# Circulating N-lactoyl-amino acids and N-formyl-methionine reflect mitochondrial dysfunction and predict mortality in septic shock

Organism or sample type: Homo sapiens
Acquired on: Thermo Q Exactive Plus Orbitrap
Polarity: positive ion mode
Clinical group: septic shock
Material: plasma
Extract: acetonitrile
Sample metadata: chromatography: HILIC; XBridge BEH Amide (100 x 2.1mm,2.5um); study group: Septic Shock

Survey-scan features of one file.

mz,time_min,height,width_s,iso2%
207.102,1.46,8.5e5,5,-
754.877,1.46,6.0e5,4,-
719.858,1.46,5.4e5,4,-
172.133,1.46,4.7e5,5,-
309.227,1.46,4.6e5,5,-
185.115,1.46,4.2e5,5,-
704.847,1.46,3.0e5,6,-
651.483,1.46,2.9e5,7,-
691.201,1.46,2.8e5,12,-
142.123,1.46,2.4e5,4,-
676.524,1.46,2.3e5,13,-
710.851,1.46,2.3e5,6,-
307.263,1.46,2.3e5,12,-
183.102,1.46,1.8e5,5,-
492.389,1.48,9.0e5,6,-
790.572,1.48,8.6e5,5,-
363.217,1.48,8.1e5,5,-
149.117,1.48,6.7e5,6,-
87.398,1.48,6.6e5,5,-
685.004,1.48,6.1e5,6,-
707.017,1.48,5.7e5,12,-
684.753,1.48,5.5e5,9,-
673.746,1.48,5.5e5,6,-
748.874,1.48,5.5e5,7,-
833.280,1.48,5.4e5,12,-
662.991,1.48,5.3e5,5,-
81.070,1.48,4.9e5,6,-
662.740,1.48,4.7e5,6,-
684.502,1.48,4.3e5,5,-
798.899,1.48,4.1e5,5,-
856.962,1.48,4.0e5,12,-
769.217,1.48,3.9e5,7,-
719.189,1.48,3.7e5,5,-
706.516,1.48,3.7e5,5,-
827.612,1.48,3.7e5,5,-
725.527,1.48,3.7e5,8,-
789.256,1.48,3.6e5,8,-
755.212,1.48,3.5e5,6,-
720.886,1.48,3.4e5,6,-
798.260,1.48,3.3e5,15,-
651.734,1.48,3.2e5,6,-
720.194,1.48,3.1e5,5,-
733.864,1.48,3.1e5,8,-
783.889,1.48,2.9e5,6,-
677.193,1.48,2.8e5,5,-
251.185,1.48,2.7e5,5,-
760.240,1.48,2.6e5,7,-
661.849,1.48,2.5e5,7,-
390.112,1.48,2.4e5,6,-
325.249,1.48,2.3e5,5,-
662.488,1.48,2.3e5,9,-
669.492,1.48,2.2e5,5,-
777.077,1.48,2.2e5,10,-
174.149,1.48,2.2e5,5,-
787.832,1.48,2.0e5,16,-
776.557,1.48,1.8e5,6,-
799.571,1.48,1.8e5,9,-
527.021,1.48,1.6e5,8,-
796.583,1.50,1.1e6,6,-
862.632,1.50,9.6e5,8,-
717.772,1.50,9.5e5,9,-
847.956,1.50,9.2e5,8,-
89.728,1.50,8.9e5,5,-
89.841,1.50,8.8e5,5,-
90.176,1.50,8.2e5,5,-
877.307,1.50,7.8e5,7,-
750.542,1.50,7.7e5,7,-
804.553,1.50,7.7e5,5,-
706.766,1.50,7.6e5,9,-
536.416,1.50,7.1e5,6,-
878.309,1.50,6.9e5,7,-
695.759,1.50,6.9e5,12,-
673.998,1.50,6.7e5,8,-
803.931,1.50,6.6e5,8,-
728.779,1.50,6.4e5,12,-
221.128,1.50,6.2e5,7,-
739.534,1.50,6.0e5,5,-
774.915,1.50,5.9e5,8,-
739.785,1.50,5.7e5,9,-
793.233,1.50,5.7e5,8,-
936.341,1.50,5.7e5,7,-
906.656,1.50,5.6e5,3,-
828.586,1.50,5.4e5,6,-
871.638,1.50,4.9e5,8,-
789.925,1.50,4.8e5,10,-
88.288,1.50,4.8e5,5,-
750.792,1.50,4.8e5,10,-
820.584,1.50,4.7e5,6,-
812.937,1.50,4.7e5,10,-
807.911,1.50,4.4e5,6,-
901.325,1.50,4.4e5,10,-
822.249,1.50,4.3e5,6,-
695.509,1.50,4.3e5,9,-
92.731,1.50,4.2e5,5,-
673.496,1.50,4.1e5,8,-
850.667,1.50,4.1e5,8,-
89.952,1.50,4.0e5,5,-
851.671,1.50,4.0e5,9,-
793.904,1.50,3.9e5,7,-
777.890,1.50,3.9e5,7,-
